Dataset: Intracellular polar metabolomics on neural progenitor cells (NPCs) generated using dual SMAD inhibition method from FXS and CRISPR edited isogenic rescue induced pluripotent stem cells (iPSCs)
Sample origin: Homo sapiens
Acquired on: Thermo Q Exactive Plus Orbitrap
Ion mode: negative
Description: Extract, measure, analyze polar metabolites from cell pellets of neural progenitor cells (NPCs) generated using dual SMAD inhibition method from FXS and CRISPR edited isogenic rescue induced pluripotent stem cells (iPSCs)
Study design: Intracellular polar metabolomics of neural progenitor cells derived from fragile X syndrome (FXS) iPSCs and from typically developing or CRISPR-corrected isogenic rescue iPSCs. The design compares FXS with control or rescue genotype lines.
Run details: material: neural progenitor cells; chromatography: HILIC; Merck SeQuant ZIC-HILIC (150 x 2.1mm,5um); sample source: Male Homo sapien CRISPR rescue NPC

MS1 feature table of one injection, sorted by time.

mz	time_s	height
294.888	825	2.1e5
172.950	826	1.4e5
94.976	831	1.6e5
172.964	833	1.1e5
179.034	833	8.2e4
312.899	836	1.6e5
254.982	838	1.0e5
74.992	839	4.1e5
144.029	839	9.5e4
157.051	842	6.1e5
133.051	842	5.7e5
177.077	842	2.5e5
146.071	842	2.4e5
116.024	842	2.2e5
139.006	842	2.1e5
108.038	842	1.9e5
94.003	842	1.8e5
191.057	842	1.3e5
156.056	842	1.2e5
135.019	842	1.2e5
176.046	842	1.2e5
205.072	842	1.2e5
158.035	842	1.2e5
110.043	842	1.1e5
199.062	842	1.1e5
142.040	842	1.1e5
135.066	842	1.1e5
165.077	842	1.0e5
76.003	842	1.0e5
203.093	842	1.0e5
84.019	842	1.0e5
137.046	842	9.8e4
172.051	842	9.8e4
213.078	842	9.0e4
191.093	842	9.0e4
185.046	842	8.9e4
154.061	842	8.8e4
100.003	842	8.8e4
176.082	842	8.5e4
190.062	842	8.5e4
311.902	844	2.2e5
134.041	844	1.1e5
175.953	845	8.0e4
89.013	846	1.6e5
162.030	846	1.1e5
158.071	846	1.0e5
164.082	846	1.0e5
177.041	846	9.5e4
155.035	846	8.6e4
133.050	848	5.0e5
146.054	848	1.3e5
218.068	848	8.1e4
135.944	852	7.5e5
293.891	854	3.1e5
152.001	854	8.2e4
94.976	855	1.4e5
172.950	855	1.2e5
134.041	855	1.1e5
133.050	857	4.9e5
137.939	857	3.2e5
153.030	857	9.2e4
211.073	857	8.9e4
172.951	859	1.2e5
175.024	862	7.7e5
286.912	862	5.8e5
210.931	862	5.6e5
146.045	862	5.3e5
237.091	862	2.5e5
288.909	862	2.2e5
364.889	862	1.1e5
287.912	862	8.1e4
134.051	864	8.7e4
94.976	868	1.3e5
172.950	868	1.0e5
212.937	868	8.1e4
172.965	870	1.1e5
76.003	870	8.7e4
79.029	870	8.5e4
134.052	871	1.0e5
134.041	872	9.5e4
172.950	875	1.2e5
118.021	875	8.2e4
133.050	878	5.0e5
158.071	878	9.6e4
135.019	878	9.2e4
134.042	883	8.4e4
172.950	885	1.0e5
172.964	890	9.0e4
94.992	891	7.3e5
172.950	891	1.1e5
172.951	899	1.1e5
94.976	900	1.4e5
172.949	900	1.1e5
123.901	901	1.5e5
152.001	901	8.8e4
95.012	903	1.1e5
172.964	903	1.0e5
108.019	904	7.1e5
133.050	904	6.2e5
94.003	904	2.9e5
140.045	904	1.8e5
132.019	904	1.7e5
76.003	904	1.6e5
98.035	904	1.5e5
151.061	904	1.4e5
137.046	904	1.4e5
96.055	904	1.4e5
135.066	904	1.2e5
84.019	904	1.1e5
94.040	904	1.1e5
79.029	904	9.9e4
180.077	904	9.4e4
149.054	904	8.3e4
190.061	904	8.0e4
172.949	907	1.1e5
94.992	912	7.9e5
144.029	913	8.2e4
172.949	914	1.0e5
94.983	917	1.1e5
94.992	919	8.1e5
134.051	919	1.0e5
114.935	919	1.0e5
172.965	919	9.8e4
133.051	920	5.3e5
158.035	920	1.3e5
151.061	922	1.1e5
142.040	922	8.3e4
84.019	922	8.3e4
185.046	922	8.1e4
94.040	922	8.0e4
133.050	923	4.9e5
94.003	923	1.9e5
177.041	923	1.0e5
156.056	923	1.0e5
203.093	923	9.3e4
79.029	923	8.7e4
217.073	923	8.5e4
134.041	925	8.7e4
163.049	925	8.3e4
172.950	927	1.0e5
544.847	929	1.1e5
172.964	930	8.2e4
485.880	932	2.6e5
562.858	933	2.9e5
105.935	933	1.4e5
172.950	933	1.1e5
172.964	935	8.0e4
408.899	936	3.9e5
388.892	936	2.0e5
564.855	936	7.9e4
94.003	938	2.2e5
177.041	938	1.0e5
563.858	938	9.8e4
217.073	938	8.0e4
466.870	940	2.0e5
133.050	942	5.4e5
640.836	943	8.8e4
94.992	946	9.7e5
94.003	946	2.0e5
486.877	946	1.9e5
176.046	946	1.5e5
94.976	946	1.4e5
134.071	946	1.4e5
146.054	946	1.4e5
177.041	946	1.3e5
132.019	946	1.2e5
165.077	946	1.2e5
162.030	946	1.1e5
203.093	946	1.0e5
142.040	946	1.0e5
126.030	946	9.6e4
218.068	946	9.5e4
212.057	946	9.5e4
97.003	946	9.2e4
172.051	946	9.1e4
104.024	946	8.6e4
180.077	946	8.2e4
181.071	949	4.8e5
407.902	951	6.2e5
484.880	952	9.9e5
158.126	952	8.9e4
133.051	955	5.4e5
76.003	955	1.4e5
137.046	955	1.4e5
94.976	955	1.3e5
84.019	955	9.0e4
79.029	956	8.8e4
133.050	961	6.6e5
94.976	961	1.5e5
153.030	961	1.1e5
194.896	965	1.1e5
194.913	967	1.0e5
137.046	969	1.3e5
76.003	969	1.1e5
84.019	969	1.0e5
133.050	971	6.4e5
116.923	971	8.5e4
194.896	974	1.1e5
134.049	977	2.2e5
74.992	978	3.8e5
133.050	980	4.9e5
94.983	985	1.3e5
116.931	985	8.6e4
